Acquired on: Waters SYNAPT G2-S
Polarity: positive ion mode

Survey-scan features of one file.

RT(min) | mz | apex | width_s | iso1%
14.20 | 914.648 | 8.2e2 | 18 | -
14.20 | 809.564 | 8.1e2 | 21 | -
14.20 | 964.671 | 8.0e2 | 28 | -
14.20 | 812.581 | 7.5e2 | 43 | -
14.20 | 997.664 | 7.2e2 | 19 | -
14.20 | 840.579 | 7.1e2 | 25 | -
14.20 | 825.557 | 6.7e2 | 16 | -
14.20 | 457.268 | 6.3e2 | 14 | -
14.20 | 931.647 | 6.3e2 | 23 | -
14.20 | 975.707 | 6.2e2 | 21 | -
14.20 | 603.318 | 6.2e2 | 21 | -
14.20 | 757.510 | 6.1e2 | 22 | -
14.20 | 995.665 | 5.5e2 | 23 | -
14.20 | 314.276 | 5.3e2 | 18 | -
14.20 | 777.553 | 5.3e2 | 14 | -
14.20 | 709.511 | 5.1e2 | 9 | -
14.23 | 633.482 | 5.8e3 | 36 | 35
14.23 | 787.544 | 1.8e3 | 47 | -
14.23 | 719.518 | 1.7e3 | 25 | -
14.23 | 785.565 | 1.6e3 | 18 | 58
14.23 | 759.546 | 1.5e3 | 32 | -
14.23 | 683.498 | 1.3e3 | 43 | -
14.23 | 733.516 | 1.3e3 | 31 | -
14.23 | 705.504 | 1.2e3 | 20 | -
14.23 | 956.660 | 1.2e3 | 31 | -
14.23 | 957.685 | 1.1e3 | 9 | -
14.23 | 667.522 | 1.1e3 | 43 | -
14.23 | 857.584 | 1.0e3 | 29 | -
14.23 | 775.539 | 9.6e2 | 21 | -
14.23 | 691.488 | 9.6e2 | 48 | -
14.23 | 867.604 | 9.6e2 | 56 | -
14.23 | 771.569 | 9.3e2 | 41 | -
14.23 | 663.447 | 8.4e2 | 21 | -
14.23 | 341.303 | 8.3e2 | 93 | -
14.23 | 855.569 | 6.4e2 | 14 | -
14.23 | 971.658 | 5.8e2 | 23 | -
14.23 | 827.628 | 5.6e2 | 19 | -
14.23 | 764.634 | 5.3e2 | 36 | -
14.23 | 772.612 | 5.3e2 | 30 | -
14.23 | 832.577 | 5.1e2 | 11 | -
14.29 | 182.190 | 1.2e3 | 50 | -
14.29 | 757.589 | 7.9e2 | 73 | -
14.29 | 949.683 | 7.7e2 | 25 | -
14.29 | 1021.660 | 7.2e2 | 27 | -
14.29 | 536.164 | 7.1e2 | 16 | -
14.29 | 733.532 | 6.2e2 | 14 | -
14.29 | 945.673 | 5.4e2 | 36 | -
14.32 | 773.570 | 2.1e3 | 39 | -
14.32 | 967.699 | 1.4e3 | 41 | -
14.32 | 731.521 | 1.3e3 | 25 | -
14.32 | 721.546 | 1.3e3 | 31 | -
14.32 | 708.559 | 1.3e3 | 14 | -
14.32 | 959.682 | 1.1e3 | 14 | -
14.32 | 913.669 | 9.8e2 | 23 | -
14.32 | 1005.676 | 9.4e2 | 23 | -
14.32 | 847.605 | 8.4e2 | 12 | -
14.32 | 717.546 | 8.3e2 | 9 | -
14.32 | 987.678 | 8.0e2 | 14 | -
14.32 | 965.664 | 8.0e2 | 52 | -
14.36 | 672.622 | 8.4e3 | 92 | 48
14.36 | 917.677 | 2.7e3 | 24 | -
14.36 | 944.695 | 2.3e3 | 34 | -
14.36 | 703.554 | 2.0e3 | 20 | -
14.36 | 811.576 | 1.2e3 | 27 | -
14.36 | 604.534 | 9.9e2 | 41 | -
14.39 | 617.507 | 6.8e3 | 55 | 42
14.39 | 943.696 | 4.5e3 | 39 | 55
14.39 | 957.664 | 2.5e3 | 8 | -
14.39 | 925.695 | 2.0e3 | 32 | -
14.43 | 1099.731 | 7.6e3 | 19 | -
14.43 | 927.716 | 3.7e3 | 18 | 52
14.43 | 1023.685 | 2.5e3 | 9 | -
14.43 | 929.734 | 2.3e3 | 30 | -
14.47 | 953.434 | 2.0e4 | 17 | -
14.47 | 953.500 | 1.9e4 | 19 | -
14.47 | 893.970 | 1.9e4 | 19 | -
14.47 | 893.781 | 1.7e4 | 19 | -
14.47 | 1021.536 | 1.6e4 | 19 | -
14.47 | 1021.466 | 1.5e4 | 19 | -
14.47 | 953.366 | 1.5e4 | 19 | -
14.47 | 893.845 | 1.4e4 | 19 | -
14.47 | 953.299 | 1.4e4 | 19 | 102
14.47 | 1021.607 | 1.3e4 | 17 | -
14.47 | 894.033 | 1.3e4 | 19 | -
14.47 | 1100.039 | 1.3e4 | 10 | -
14.47 | 1021.394 | 1.2e4 | 19 | -
14.47 | 841.500 | 1.2e4 | 19 | -
14.47 | 1099.960 | 1.1e4 | 17 | -
14.47 | 953.701 | 1.1e4 | 19 | -
14.47 | 1100.116 | 1.1e4 | 15 | -
14.47 | 1099.884 | 9.9e3 | 17 | -
14.47 | 953.232 | 8.6e3 | 19 | 187
14.47 | 1100.193 | 8.6e3 | 19 | -
14.47 | 1191.541 | 8.5e3 | 17 | -
14.47 | 953.766 | 8.5e3 | 17 | -
14.47 | 1021.250 | 7.9e3 | 17 | 116
14.47 | 1191.624 | 7.8e3 | 17 | -
14.47 | 953.837 | 7.7e3 | 19 | -
14.47 | 893.654 | 7.6e3 | 23 | 146
14.47 | 1099.805 | 7.5e3 | 15 | -
